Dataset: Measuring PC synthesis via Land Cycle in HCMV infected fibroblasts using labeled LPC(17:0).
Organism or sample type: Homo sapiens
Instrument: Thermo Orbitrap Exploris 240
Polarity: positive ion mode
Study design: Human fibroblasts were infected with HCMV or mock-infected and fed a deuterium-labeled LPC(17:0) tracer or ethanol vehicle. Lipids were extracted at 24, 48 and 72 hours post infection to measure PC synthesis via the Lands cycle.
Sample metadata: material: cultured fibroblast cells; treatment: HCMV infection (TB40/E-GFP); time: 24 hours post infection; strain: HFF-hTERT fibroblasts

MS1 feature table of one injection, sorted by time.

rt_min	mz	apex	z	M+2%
9.41	713.6483	2.8e5	1	-
9.41	856.7152	2.1e5	1	17
9.41	684.6131	2.0e5	1	51
9.41	691.5657	9.7e4	1	-
9.42	770.7044	2.9e5	1	-
9.42	698.6659	2.6e5	1	-
9.42	625.5768	2.2e5	1	-
9.42	784.7199	1.1e5	1	-
9.42	1300.1229	1.0e5	1	-
9.42	656.6176	9.4e4	-	-
9.42	704.6917	9.4e4	-	-
9.43	1272.1286	4.6e5	1	40
9.43	663.5325	4.1e5	1	12
9.43	715.5463	3.7e5	1	-
9.43	669.6137	2.4e5	-	-
9.43	783.5337	1.5e5	1	-
9.43	705.5186	1.1e5	-	-
9.43	724.6809	9.9e4	-	-
9.43	732.5340	9.6e4	-	-
9.43	709.5295	9.6e4	-	-
9.43	1037.8351	9.5e4	-	-
9.43	705.6949	8.2e4	-	-
9.43	777.5160	7.9e4	-	-
9.43	1267.1738	7.7e4	-	-
9.43	769.7082	7.3e4	-	-
9.43	620.5614	6.0e4	-	-
9.45	922.7255	1.1e5	-	-
9.46	898.7260	5.4e5	1	21
9.47	846.2927	2.7e5	1	71
9.48	634.6498	5.2e5	1	12
9.48	735.7699	1.1e5	1	-
9.49	814.6684	7.7e4	1	-
9.49	718.6688	6.2e4	1	-
9.49	656.6334	5.7e4	1	-
9.50	674.6431	2.7e5	1	-
9.50	696.6866	1.9e5	1	-
9.50	753.7808	1.9e5	1	-
9.51	668.6189	7.6e4	-	-
9.52	660.6653	8.5e4	1	-
9.52	696.6143	7.3e4	-	-
